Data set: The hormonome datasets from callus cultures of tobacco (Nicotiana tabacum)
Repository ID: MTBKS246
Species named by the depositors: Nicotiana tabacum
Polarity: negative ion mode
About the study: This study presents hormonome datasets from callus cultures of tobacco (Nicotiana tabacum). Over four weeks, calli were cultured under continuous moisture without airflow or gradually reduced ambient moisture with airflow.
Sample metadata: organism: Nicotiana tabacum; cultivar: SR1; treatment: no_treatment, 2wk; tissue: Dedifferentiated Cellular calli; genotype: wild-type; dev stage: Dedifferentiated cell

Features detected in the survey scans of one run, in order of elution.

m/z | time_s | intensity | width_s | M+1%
263.093 | 756 | 6.0e4 | 5 | -
263.077 | 759 | 5.6e4 | 6 | -
269.078 | 759 | 2.2e3 | 4 | -
269.025 | 760 | 1.1e3 | 3 | -
269.150 | 762 | 6.8e3 | 9 | -
263.069 | 762 | 4.0e3 | 6 | -
269.059 | 762 | 2.9e3 | 7 | -
269.006 | 763 | 9.2e2 | 2 | -
269.103 | 765 | 4.6e4 | 7 | -
263.041 | 766 | 2.6e3 | 4 | -
269.129 | 767 | 1.2e3 | 3 | -
263.035 | 769 | 1.9e3 | 9 | -
262.976 | 769 | 1.9e3 | 3 | -
263.129 | 772 | 4.2e4 | 4 | -
269.067 | 773 | 2.3e3 | 16 | -
263.177 | 773 | 5.4e3 | 4 | -
263.041 | 774 | 2.4e3 | 9 | -
269.176 | 774 | 1.7e4 | 6 | -
263.077 | 776 | 4.3e4 | 5 | -
269.060 | 776 | 7.9e3 | 5 | -
269.130 | 778 | 5.0e4 | 4 | -
269.103 | 778 | 4.9e4 | 7 | -
262.976 | 778 | 1.4e3 | 6 | -
263.165 | 779 | 1.0e4 | 4 | -
269.140 | 781 | 1.8e5 | 6 | -
263.069 | 782 | 1.8e3 | 9 | -
269.166 | 784 | 1.2e6 | 5 | -
263.035 | 785 | 1.9e3 | 2 | -
269.175 | 787 | 2.2e4 | 6 | -
263.129 | 787 | 1.3e6 | 5 | -
269.119 | 788 | 2.9e3 | 5 | -
269.077 | 788 | 1.9e3 | 3 | -
263.041 | 789 | 3.6e3 | 7 | -
262.976 | 790 | 1.5e3 | 2 | -
263.025 | 791 | 2.4e3 | 4 | -
269.140 | 791 | 2.0e5 | 5 | -
263.105 | 793 | 5.6e3 | 7 | -
269.058 | 794 | 1.3e3 | 2 | -
263.035 | 795 | 4.3e3 | 5 | -
263.165 | 796 | 1.7e3 | 4 | -
268.999 | 798 | 4.8e4 | 5 | -
269.103 | 798 | 3.2e4 | 6 | -
263.069 | 801 | 1.1e3 | 2 | -
269.067 | 802 | 1.7e3 | 5 | -
262.976 | 804 | 8.1e2 | 2 | -
269.176 | 805 | 2.3e4 | 6 | -
269.159 | 805 | 4.0e3 | 6 | -
269.067 | 808 | 1.6e3 | 5 | -
263.041 | 809 | 2.1e3 | 19 | -
263.069 | 809 | 1.9e3 | 8 | -
268.999 | 813 | 2.3e4 | 6 | -
269.081 | 814 | 3.2e3 | 6 | -
262.976 | 814 | 1.0e3 | 3 | -
269.067 | 816 | 2.5e3 | 2 | -
269.167 | 816 | 1.2e3 | 5 | -
263.035 | 818 | 1.6e3 | 4 | -
269.114 | 820 | 5.7e3 | 9 | -
263.069 | 821 | 2.8e3 | 5 | -
263.140 | 822 | 1.2e3 | 4 | -
269.249 | 823 | 1.1e3 | 2 | -
263.077 | 824 | 1.0e5 | 5 | -
269.130 | 825 | 1.6e3 | 3 | -
263.096 | 826 | 4.4e4 | 5 | -
268.998 | 827 | 1.8e3 | 9 | -
269.005 | 827 | 1.4e3 | 6 | -
263.069 | 829 | 1.2e3 | 4 | -
263.069 | 831 | 1.2e3 | 3 | -
269.082 | 833 | 1.0e4 | 5 | -
269.249 | 834 | 1.1e3 | 4 | -
263.093 | 838 | 2.0e4 | 9 | -
263.150 | 838 | 1.6e4 | 6 | -
269.140 | 839 | 9.4e5 | 5 | -
263.094 | 839 | 2.0e4 | 5 | -
263.106 | 840 | 5.9e3 | 5 | -
269.059 | 840 | 2.3e3 | 5 | -
263.035 | 841 | 1.7e3 | 4 | -
263.069 | 843 | 1.3e3 | 3 | -
263.035 | 844 | 1.3e3 | 5 | -
268.999 | 845 | 9.9e3 | 6 | -
263.069 | 845 | 1.2e3 | 3 | -
269.082 | 846 | 1.6e3 | 6 | -
263.113 | 847 | 2.1e3 | 21 | -
269.006 | 849 | 1.4e3 | 3 | -
263.056 | 850 | 2.3e3 | 14 | -
263.035 | 850 | 1.5e3 | 3 | -
269.025 | 851 | 7.7e2 | 3 | -
269.176 | 856 | 1.0e5 | 7 | -
263.035 | 857 | 1.6e3 | 4 | -
269.249 | 858 | 1.1e3 | 3 | -
269.067 | 859 | 1.9e3 | 8 | -
263.041 | 859 | 2.4e3 | 17 | -
263.140 | 859 | 1.5e3 | 6 | -
263.069 | 860 | 1.2e3 | 2 | -
269.017 | 861 | 1.4e3 | 5 | -
263.150 | 862 | 2.3e3 | 9 | -
269.040 | 862 | 1.3e3 | 3 | -
263.083 | 864 | 1.9e3 | 6 | -
269.159 | 865 | 1.2e3 | 4 | -
263.006 | 866 | 2.5e4 | 5 | -
269.067 | 866 | 2.5e3 | 3 | -
263.105 | 868 | 3.1e3 | 5 | -
269.088 | 868 | 1.1e4 | 75 | -
263.140 | 869 | 2.4e3 | 5 | -
268.999 | 869 | 2.0e3 | 7 | -
269.082 | 870 | 1.9e3 | 2 | -
214.003 | 873 | 1.9e3 | 4 | -
214.153 | 874 | 1.3e3 | 4 | -
214.036 | 874 | 1.0e3 | 3 | -
208.985 | 875 | 1.6e3 | 13 | -
209.094 | 876 | 5.9e3 | 84 | -
214.117 | 877 | 1.2e5 | 5 | -
214.081 | 880 | 1.3e3 | 8 | -
214.145 | 882 | 2.3e5 | 6 | -
209.082 | 882 | 2.7e4 | 10 | -
209.067 | 884 | 1.1e4 | 149 | -
214.088 | 884 | 1.8e3 | 8 | -
214.153 | 887 | 1.2e3 | 3 | -
214.063 | 889 | 1.6e3 | 12 | -
209.013 | 891 | 1.2e3 | 7 | -
214.117 | 892 | 2.0e4 | 7 | -
209.101 | 894 | 8.7e3 | 6 | -
208.985 | 896 | 1.6e3 | 10 | -
209.014 | 897 | 1.4e3 | 8 | -
214.109 | 897 | 1.2e4 | 8 | -
214.063 | 902 | 1.5e3 | 9 | -
209.056 | 903 | 1.6e3 | 6 | -
209.013 | 904 | 1.5e3 | 17 | -
214.088 | 904 | 1.0e3 | 3 | -
209.082 | 905 | 2.8e4 | 12 | -
209.100 | 907 | 6.2e2 | 3 | -
214.003 | 908 | 1.5e3 | 5 | -
214.117 | 909 | 5.0e4 | 6 | -
214.149 | 911 | 9.6e5 | 6 | -
209.119 | 914 | 1.4e5 | 6 | -
214.063 | 915 | 1.2e3 | 3 | -
214.003 | 918 | 1.6e3 | 5 | -
208.985 | 918 | 1.6e3 | 12 | -
209.155 | 921 | 3.1e3 | 6 | -
214.145 | 921 | 9.1e3 | 6 | -
214.072 | 922 | 1.4e3 | 10 | -
214.080 | 923 | 8.0e2 | 3 | -
214.088 | 925 | 5.3e4 | 7 | -
209.101 | 925 | 6.5e2 | 4 | -
214.150 | 926 | 2.8e4 | 7 | -
209.021 | 929 | 1.0e3 | 2 | -
214.109 | 930 | 7.6e2 | 4 | -
209.057 | 931 | 1.5e3 | 8 | -
214.109 | 935 | 1.3e3 | 6 | -
209.059 | 937 | 2.1e3 | 3 | -
214.063 | 937 | 1.3e3 | 5 | -
214.072 | 938 | 9.1e2 | 3 | -
208.985 | 939 | 1.8e3 | 19 | -
214.003 | 939 | 1.7e3 | 9 | -
209.014 | 940 | 1.7e3 | 23 | -
214.109 | 941 | 9.4e2 | 2 | -
214.154 | 942 | 1.6e3 | 5 | -
209.082 | 945 | 1.3e4 | 9 | -
214.036 | 945 | 1.1e3 | 3 | -
214.063 | 948 | 1.7e3 | 11 | -
214.072 | 949 | 1.2e3 | 9 | -
208.985 | 949 | 1.7e3 | 5 | -
214.003 | 952 | 1.8e3 | 12 | -
209.020 | 952 | 8.5e2 | 3 | -
209.101 | 955 | 1.3e5 | 6 | -
214.036 | 958 | 9.3e2 | 2 | -
209.013 | 959 | 1.5e3 | 16 | -
214.154 | 959 | 1.1e3 | 3 | -
209.094 | 959 | 5.4e3 | 10 | -
214.072 | 960 | 9.8e2 | 2 | -
214.182 | 961 | 1.6e3 | 4 | -
209.056 | 964 | 1.4e3 | 4 | -
209.094 | 966 | 8.5e3 | 7 | -
208.985 | 966 | 1.8e3 | 13 | -
214.003 | 966 | 1.8e3 | 15 | -
209.111 | 967 | 2.3e3 | 3 | -
214.088 | 967 | 6.7e2 | 3 | -
209.101 | 968 | 4.5e5 | 7 | -
209.082 | 968 | 3.3e5 | 7 | -
214.109 | 969 | 1.7e3 | 6 | -
214.019 | 969 | 9.8e2 | 5 | -
214.109 | 971 | 2.0e3 | 2 | -
209.155 | 971 | 2.1e3 | 7 | -
209.013 | 973 | 1.4e3 | 13 | -
214.063 | 975 | 1.2e3 | 5 | -
214.080 | 977 | 9.9e2 | 3 | -
214.153 | 978 | 1.5e3 | 11 | -
209.057 | 983 | 2.3e3 | 6 | -
209.021 | 983 | 8.1e2 | 3 | -
208.985 | 984 | 1.9e3 | 9 | -
214.036 | 984 | 9.2e2 | 3 | -
209.155 | 986 | 3.6e3 | 8 | -
209.014 | 986 | 1.2e3 | 3 | -
214.145 | 988 | 1.6e4 | 10 | -
209.005 | 990 | 6.7e3 | 149 | -
208.985 | 992 | 1.5e3 | 3 | -
209.155 | 993 | 1.5e3 | 5 | -
209.021 | 993 | 1.1e3 | 2 | -
209.009 | 994 | 3.4e3 | 71 | -
214.072 | 994 | 1.2e3 | 8 | -
214.003 | 998 | 1.8e3 | 15 | -
